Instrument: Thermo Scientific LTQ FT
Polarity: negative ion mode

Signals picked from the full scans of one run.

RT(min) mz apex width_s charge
4.82 773.875 1.3e4 10 2
4.82 904.852 1.3e4 11 -
4.82 502.421 1.1e4 13 -
4.82 501.421 1.1e4 11 -
4.82 276.954 1.1e4 16 -
4.82 878.854 1.0e4 9 -
4.82 1024.827 1.0e4 9 -
4.82 623.392 1.0e4 8 -
4.82 772.876 9.8e3 11 -
4.82 698.867 5.0e3 9 -
4.85 602.884 1.8e4 10 1
4.85 680.880 1.6e4 11 2
4.85 557.911 1.5e4 10 -
4.85 858.841 1.3e4 9 -
4.85 685.889 1.2e4 17 -
4.85 790.869 1.1e4 16 -
4.85 764.378 1.1e4 10 -
4.85 814.870 1.1e4 13 -
4.85 909.348 1.0e4 6 2
4.85 765.875 7.2e3 17 -
4.85 244.964 7.1e3 14 -
4.85 686.854 5.6e3 16 -
4.87 794.863 1.2e4 10 2
4.87 679.881 1.0e4 16 2
4.87 490.892 5.4e3 9 -
4.89 692.862 8.2e3 6 -
4.89 750.875 3.8e3 6 -
4.91 577.067 9.1e3 9 -
4.91 584.886 7.9e3 4 -
4.91 160.957 5.8e3 21 -
4.91 690.865 5.7e3 6 -
4.91 692.044 5.2e3 4 -
4.91 578.062 4.8e3 6 -
4.91 470.906 4.7e3 6 -
4.91 342.945 4.6e3 10 -
4.93 622.888 5.8e3 16 -
4.93 336.937 5.4e3 10 -
4.93 578.879 4.0e3 6 -
4.96 462.084 1.5e4 12 -
4.96 514.912 5.3e3 7 -
